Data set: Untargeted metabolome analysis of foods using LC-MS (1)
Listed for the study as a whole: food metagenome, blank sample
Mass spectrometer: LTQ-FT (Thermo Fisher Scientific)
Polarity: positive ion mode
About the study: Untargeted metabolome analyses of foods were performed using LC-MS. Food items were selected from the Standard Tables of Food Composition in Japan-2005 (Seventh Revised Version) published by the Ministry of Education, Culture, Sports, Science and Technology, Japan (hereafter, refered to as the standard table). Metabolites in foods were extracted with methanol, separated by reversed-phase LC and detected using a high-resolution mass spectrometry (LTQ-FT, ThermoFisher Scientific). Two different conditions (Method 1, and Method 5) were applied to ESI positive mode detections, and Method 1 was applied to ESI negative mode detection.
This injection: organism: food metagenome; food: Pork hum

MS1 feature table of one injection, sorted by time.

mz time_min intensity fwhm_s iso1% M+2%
239.102 19.51 6.0e4 15 - -
1122.354 19.51 1.3e4 26 - -
507.188 19.55 6.8e4 35 - -
392.112 19.55 2.5e4 15 - -
261.144 19.60 9.6e4 15 - -
291.070 19.60 4.7e4 29 - -
529.120 19.60 2.3e4 21 - -
382.146 19.65 1.4e5 20 15 -
529.224 19.65 1.2e5 12 - -
775.270 19.65 1.2e5 23 - -
617.135 19.65 4.1e4 15 - -
416.141 19.65 3.6e4 23 - -
1088.332 19.70 8.1e4 12 - -
747.085 19.70 4.8e4 42 - -
562.950 19.70 4.5e4 12 - -
820.260 19.70 4.4e4 12 - -
805.246 19.75 1.2e5 15 - -
471.218 19.75 1.2e5 15 - -
962.238 19.75 5.8e4 27 - -
614.736 19.75 5.2e4 24 - -
517.715 19.75 4.6e4 29 - -
561.186 19.75 4.5e4 20 - -
203.139 19.75 3.9e4 12 - -
520.710 19.75 1.9e4 12 - -
173.128 19.80 7.3e4 21 - -
575.124 19.80 6.1e4 27 - -
967.416 19.80 4.7e4 23 - -
495.193 19.80 4.5e4 26 - -
519.208 19.80 4.5e4 24 - -
518.458 19.80 2.4e4 25 - -
132.102 19.85 9.0e4 21 - -
843.093 19.85 5.6e4 36 - -
562.069 19.85 4.9e4 24 - -
516.970 19.85 3.7e4 23 - -
351.175 19.90 7.5e4 15 - -
314.180 19.90 5.6e4 30 - -
677.018 19.90 4.0e4 29 - -
673.219 19.90 3.7e4 18 - -
522.378 19.90 3.6e4 27 - -
635.200 19.95 1.2e5 25 26 -
638.285 19.95 1.2e5 25 34 -
332.180 20.00 4.3e4 13 - -
615.358 20.00 1.8e4 16 - -
1040.460 20.16 1.6e5 18 44 -
520.735 20.23 1.3e5 15 50 -
492.191 20.23 3.0e4 83 - -
669.246 20.23 2.0e4 21 - -
531.724 20.23 1.9e4 15 - -
593.192 20.29 1.4e5 19 26 -
383.202 20.29 2.9e4 21 - -
689.269 20.29 2.6e4 72 - -
529.174 20.29 1.7e4 67 - -
205.068 20.29 1.5e4 58 - -
507.191 20.35 4.1e4 108 - -
375.187 20.35 2.4e4 25 - -
443.115 20.35 1.4e4 80 - -
711.250 20.39 8.7e4 95 - -
367.120 20.39 7.7e4 88 17 -
873.297 20.39 1.4e4 31 - -
362.165 20.42 4.1e4 102 - -
345.138 20.47 7.9e4 112 - -
251.106 20.47 2.1e4 23 - -
383.094 20.47 1.3e4 108 - -
669.241 20.51 2.0e4 78 - -
524.217 20.51 1.3e4 95 - -
962.240 20.57 1.3e4 67 - -
712.253 20.61 2.5e4 86 - -
627.259 20.61 1.3e4 19 - -
261.144 20.67 2.1e5 23 13 -
605.274 20.67 8.7e4 23 26 -
750.204 20.73 1.5e4 22 - -
401.213 20.82 8.0e4 24 17 -
215.139 20.85 1.6e4 23 - -
440.224 20.89 2.4e4 23 - -
265.085 20.89 2.2e4 23 - -
843.092 21.01 1.5e4 35 - -
262.164 21.11 3.6e4 25 - -
349.054 21.11 1.7e4 166 - -
203.139 21.16 2.8e4 25 - -
361.171 21.21 1.5e4 23 - -
533.254 21.35 6.5e4 23 26 -
750.202 21.35 1.3e4 55 - -
189.123 21.39 7.4e4 26 8 -
574.128 21.43 7.2e4 23 25 -
303.144 21.48 7.8e4 29 17 -
279.101 21.48 2.8e4 26 - -
295.128 21.48 1.3e4 134 - -
361.653 21.64 1.4e4 32 - -
367.219 21.84 3.4e4 32 - -
280.128 21.97 6.4e4 26 - -
376.171 22.07 6.1e4 26 18 -
348.176 22.07 1.6e4 33 - -
590.123 22.12 4.2e4 23 25 -
598.139 22.35 6.8e4 21 22 -
299.573 22.35 3.0e4 21 27 -
383.683 22.35 2.5e4 28 54 -
435.207 22.35 1.8e4 25 - -
644.097 22.41 1.3e4 28 - -
614.134 22.65 1.0e5 17 27 -
307.571 22.65 4.4e4 17 - -
754.253 22.72 2.1e4 99 - -
668.109 22.76 2.5e4 25 - -
562.950 22.82 1.3e4 66 - -
310.176 22.87 1.7e4 79 27 -
461.194 22.93 3.4e4 18 44 -
269.087 22.93 2.8e4 89 - -
269.113 23.01 7.6e4 23 12 -
334.160 23.01 1.4e4 20 - -
581.782 23.07 7.3e4 17 60 -
967.410 23.07 1.3e4 46 - -
304.150 23.14 2.0e4 24 - -
656.323 23.21 1.0e5 50 35 -
502.274 23.34 3.2e4 16 - -
253.118 23.41 1.2e5 23 12 -
375.187 23.41 6.2e4 23 13 -
296.123 23.41 2.9e4 19 - -
322.187 23.41 1.9e4 19 - -
279.134 23.41 1.5e4 156 - -
562.068 23.41 1.4e4 88 - -
215.139 23.48 7.0e4 49 9 -
517.716 23.48 1.3e4 82 - -
348.176 23.53 1.8e4 17 - -
437.223 23.59 3.1e4 14 - -
668.108 23.59 2.3e4 14 - -
239.102 23.59 1.5e4 17 - -
683.122 23.70 1.8e4 29 - -
962.235 23.76 1.4e4 115 - -
217.154 23.88 1.2e5 24 8 -
536.254 23.88 2.0e4 16 - -
402.234 23.95 9.1e4 20 18 -
542.244 23.95 7.9e4 21 16 -
318.682 23.95 2.4e4 21 - -
294.144 24.03 7.0e4 21 - -
263.069 24.10 4.6e4 20 - -
518.215 24.10 4.3e4 11 - -
562.947 24.10 1.5e4 28 - -
288.191 24.10 1.3e4 15 - -
1135.375 24.16 5.3e4 20 46 -
582.275 24.22 3.3e4 15 - -
508.775 24.22 2.8e4 11 - -
407.222 24.22 2.4e4 16 - -
283.128 24.28 5.9e4 20 - -
569.292 24.35 4.4e4 56 24 -
342.865 24.42 1.6e5 32 58 -
267.133 24.42 6.2e4 24 19 -
513.794 24.42 3.5e4 24 69 -
750.200 24.42 1.7e4 98 - -
312.191 24.56 1.7e4 82 - -
281.149 24.56 1.5e4 75 - -
561.194 24.56 1.3e4 108 - -
1124.100 24.56 1.2e4 31 - -
612.641 24.62 1.7e4 97 - -
434.122 24.62 1.6e4 19 - -
304.150 24.62 1.6e4 19 - -
703.324 24.68 3.7e4 15 - -
291.671 24.68 1.3e4 11 - -
391.198 24.75 1.3e4 16 - -
297.108 24.81 1.1e5 23 13 -
697.136 24.81 2.2e4 15 - -
487.749 24.89 3.2e4 15 - -
967.419 24.89 1.7e4 104 - -
747.085 24.89 1.5e4 38 - -
166.086 24.94 1.8e5 44 11 -
207.112 24.94 3.0e4 44 - -
962.239 24.94 1.8e4 106 - -
510.218 24.94 1.6e4 38 - -
675.746 24.94 1.5e4 24 - -
311.123 24.99 6.0e4 22 - -
281.113 24.99 4.6e4 23 - -
638.802 25.07 3.9e4 12 45 -
344.180 25.07 2.1e4 21 - -
556.362 25.07 2.0e4 48 - -
1120.599 25.07 1.6e4 32 - -
562.070 25.07 1.5e4 116 - -
1124.097 25.07 1.3e4 41 - -
673.215 25.07 1.3e4 45 - -
651.244 25.13 3.8e4 18 - -
609.216 25.29 2.2e4 19 - -
433.192 25.50 4.4e4 19 21 -
316.187 25.50 1.3e4 16 - -
219.134 25.67 1.8e5 24 10 -
246.144 25.67 2.9e4 66 - -
304.150 25.88 2.9e4 23 - -
612.645 25.88 1.3e4 13 - -
328.139 25.93 2.4e4 34 - -
403.893 25.99 1.3e4 16 - -
746.327 26.10 3.6e4 15 33 -
227.102 26.10 1.9e4 18 - -
223.107 26.14 1.9e4 71 - -
811.319 26.18 3.2e4 19 - -
505.227 26.18 2.0e4 16 - -
567.216 26.18 1.8e4 10 - -
671.304 26.18 1.6e4 23 - -
279.134 26.23 4.0e4 25 - -
289.091 26.27 2.8e4 20 - -
454.170 26.32 9.6e4 18 20 -
618.275 26.32 3.9e4 20 - -
392.180 26.35 2.1e5 26 24 -
556.363 26.35 4.7e4 39 45 -
517.716 26.44 4.6e4 33 - -
